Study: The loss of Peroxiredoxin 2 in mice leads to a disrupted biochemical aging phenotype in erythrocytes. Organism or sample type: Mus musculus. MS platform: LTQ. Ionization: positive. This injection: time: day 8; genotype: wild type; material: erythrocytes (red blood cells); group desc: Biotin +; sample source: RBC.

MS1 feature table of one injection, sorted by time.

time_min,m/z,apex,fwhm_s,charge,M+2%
5.29,862.5,2.8e4,3,-,-
5.29,424.2,2.7e4,8,-,-
5.29,482.2,2.2e4,9,-,-
5.29,758.4,2.2e4,2,-,-
5.29,549.2,1.7e4,4,-,-
5.29,543.1,1.5e4,4,-,-
5.29,905.0,1.2e4,3,-,-
5.30,832.6,4.4e4,2,-,-
5.30,573.2,3.7e4,1,-,-
5.30,334.2,3.2e4,13,-,-
5.30,698.4,2.6e4,4,-,-
5.30,685.4,2.6e4,2,-,-
5.30,689.2,2.6e4,2,-,-
5.30,578.5,2.4e4,4,-,-
5.30,825.5,2.3e4,4,-,-
5.30,158.2,2.2e4,28,-,-
5.30,901.6,2.1e4,4,-,-
5.30,815.8,1.9e4,5,-,-
5.30,105.0,1.1e4,6,-,-
5.30,337.2,6.5e4,5,-,-
5.30,449.4,4.7e4,8,-,-
5.30,749.7,4.2e4,2,-,-
5.30,589.3,3.4e4,4,-,-
5.30,802.4,3.2e4,3,-,-
5.30,533.4,3.2e4,9,-,-
5.30,178.2,2.4e4,31,-,-
5.30,690.9,2.3e4,4,-,-
5.30,551.3,2.0e4,4,-,-
5.30,732.6,2.0e4,7,-,-
5.30,521.8,1.8e4,4,-,-
5.30,684.6,1.8e4,4,-,-
5.30,875.7,1.5e4,3,-,-
5.30,536.9,1.3e4,4,-,-
5.30,558.4,1.3e4,3,-,-
5.31,723.5,7.5e4,4,1,-
5.31,702.3,7.4e4,5,-,-
5.31,415.3,6.3e4,3,-,-
5.31,764.6,5.7e4,8,1,-
5.31,387.3,5.2e4,9,-,-
5.31,722.7,4.7e4,4,-,-
5.31,315.2,3.5e4,11,-,-
5.31,699.4,3.5e4,2,1,-
5.31,591.4,3.1e4,3,1,-
5.31,538.3,3.1e4,2,-,-
5.31,697.0,3.1e4,2,-,-
5.31,696.3,2.8e4,3,-,-
5.31,253.2,2.5e4,9,-,-
5.31,688.3,2.5e4,3,-,-
5.31,631.5,2.2e4,3,-,-
5.31,499.4,2.0e4,6,-,-
5.31,252.2,1.8e4,11,-,-
5.32,256.4,6.8e4,3,-,-
5.32,299.2,6.0e4,7,-,-
5.32,244.1,5.7e4,7,-,-
5.32,186.1,4.0e4,18,-,-
5.32,369.2,3.9e4,7,-,-
5.32,241.2,3.7e4,6,-,-
5.32,609.5,3.1e4,4,-,-
5.32,189.2,2.9e4,7,-,-
5.32,867.6,2.8e4,2,-,-
5.32,607.5,2.8e4,2,-,-
5.32,561.0,2.6e4,4,-,-
5.32,517.6,2.4e4,4,-,-
5.32,837.7,2.2e4,4,-,-
5.32,673.3,2.1e4,3,-,-
5.32,682.1,2.1e4,9,-,-
5.32,497.4,2.1e4,6,-,-
5.32,540.3,1.7e4,2,-,-
5.32,668.4,1.6e4,3,-,-
5.32,628.9,1.6e4,3,-,-
5.32,138.2,1.1e4,4,-,-
5.32,859.5,4.4e4,2,-,-
5.32,532.3,2.8e4,5,-,-
5.32,730.9,2.5e4,4,-,-
5.32,462.4,1.8e4,3,-,-
5.33,727.4,3.2e4,4,-,-
5.33,610.8,3.1e4,4,-,-
5.33,225.2,2.6e4,7,-,-
5.33,588.0,1.9e4,4,-,-
5.33,534.4,1.5e4,4,-,-
5.33,192.1,1.5e4,4,-,-
5.33,869.6,1.4e4,3,-,-
5.33,686.8,1.3e4,3,-,-
5.34,390.3,6.5e4,6,-,-
5.34,286.1,5.7e4,3,-,-
5.34,640.5,3.3e4,3,-,-
5.34,294.2,3.3e4,6,-,-
5.34,124.1,2.7e4,26,-,-
5.34,510.3,2.5e4,9,-,-
5.34,704.4,2.4e4,7,-,-
5.34,492.2,2.3e4,4,-,-
5.34,818.7,2.1e4,6,-,-
5.34,238.2,2.0e4,2,-,-
5.34,664.8,1.8e4,2,-,-
5.34,137.1,1.5e4,3,-,-
5.34,506.2,4.2e4,2,-,-
5.34,771.7,3.3e4,4,-,-
5.34,761.5,3.1e4,4,-,-
5.34,511.4,3.0e4,5,-,-
5.34,817.8,2.4e4,6,-,-
